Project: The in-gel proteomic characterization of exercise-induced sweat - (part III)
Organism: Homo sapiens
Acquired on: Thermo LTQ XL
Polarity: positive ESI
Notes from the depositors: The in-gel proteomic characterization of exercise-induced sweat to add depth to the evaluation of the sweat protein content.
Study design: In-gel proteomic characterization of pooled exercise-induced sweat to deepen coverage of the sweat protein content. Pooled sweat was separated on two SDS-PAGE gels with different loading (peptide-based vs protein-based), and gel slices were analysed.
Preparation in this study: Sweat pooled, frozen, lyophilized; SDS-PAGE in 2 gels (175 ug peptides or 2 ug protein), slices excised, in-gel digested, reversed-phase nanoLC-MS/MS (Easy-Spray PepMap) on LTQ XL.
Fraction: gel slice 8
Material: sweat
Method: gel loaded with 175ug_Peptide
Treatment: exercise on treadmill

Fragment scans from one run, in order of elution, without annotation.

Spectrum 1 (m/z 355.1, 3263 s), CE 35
```
{266.9, 100}
{337.0, 36}
{284.9, 19}
{336.4, 13}
{327.1, 5}
{338.9, 5}
{314.0, 5}
{310.5, 4}
{335.5, 4}
{311.4, 4}
```

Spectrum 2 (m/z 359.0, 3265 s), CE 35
```
{341.0, 100}
{340.4, 28}
{358.9, 12}
{318.0, 11}
{342.0, 9}
{339.1, 9}
{270.3, 9}
{315.2, 8}
{331.1, 7}
{269.0, 7}
```

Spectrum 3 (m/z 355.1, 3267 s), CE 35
```
{267.0, 100}
{337.0, 33}
{336.4, 11}
{284.9, 11}
{339.1, 5}
{313.6, 4}
{354.9, 4}
{327.0, 4}
{311.2, 3}
{261.1, 3}
```

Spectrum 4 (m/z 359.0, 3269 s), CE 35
```
{340.9, 100}
{342.1, 8}
{315.0, 6}
{317.9, 6}
{339.1, 6}
{323.2, 5}
{331.1, 5}
{359.1, 5}
{269.1, 4}
{326.7, 4}
```

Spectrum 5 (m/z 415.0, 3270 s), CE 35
```
{326.9, 100}
{397.1, 80}
{396.3, 48}
{320.9, 14}
{414.9, 13}
{395.3, 12}
{371.0, 12}
{379.1, 10}
{373.7, 9}
{357.2, 9}
```

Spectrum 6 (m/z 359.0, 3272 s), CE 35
```
{341.0, 100}
{340.2, 19}
{339.0, 12}
{315.2, 11}
{323.0, 8}
{342.1, 8}
{318.1, 7}
{270.1, 6}
{327.1, 5}
{331.2, 5}
```

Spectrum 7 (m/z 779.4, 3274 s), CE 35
```
{761.2, 100}
{760.5, 61}
{762.3, 57}
{759.0, 41}
{665.2, 28}
{743.0, 26}
{664.3, 25}
{666.3, 24}
{732.7, 21}
{647.0, 19}
```

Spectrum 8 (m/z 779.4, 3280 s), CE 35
```
{761.5, 100}
{760.9, 97}
{762.4, 61}
{664.7, 49}
{742.8, 37}
{666.5, 36}
{759.2, 28}
{647.2, 27}
{665.5, 26}
{760.3, 26}
```

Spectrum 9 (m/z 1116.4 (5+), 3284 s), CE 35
```
{1296.7, 100}
{1220.5, 96}
{1286.4, 92}
{1097.5, 92}
{1437.8, 86}
{1103.2, 85}
{1098.4, 74}
{1008.6, 71}
{1213.2, 71}
{1196.5, 66}
```

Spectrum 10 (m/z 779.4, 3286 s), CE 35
```
{761.4, 100}
{760.7, 96}
{762.4, 94}
{664.4, 60}
{759.1, 39}
{742.7, 26}
{743.3, 26}
{666.4, 24}
{734.8, 23}
{665.2, 22}
```

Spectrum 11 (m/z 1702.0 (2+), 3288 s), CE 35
```
{1746.6, 100}
{1833.1, 47}
{1340.7, 46}
{1683.7, 44}
{1666.5, 42}
{1615.0, 40}
{1613.0, 30}
{1664.9, 29}
{1377.0, 27}
{1182.6, 21}
```

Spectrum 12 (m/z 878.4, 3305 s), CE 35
```
{860.6, 100}
{859.9, 86}
{861.5, 66}
{850.6, 48}
{763.7, 39}
{841.9, 34}
{833.8, 31}
{765.0, 28}
{857.9, 21}
{765.6, 20}
```
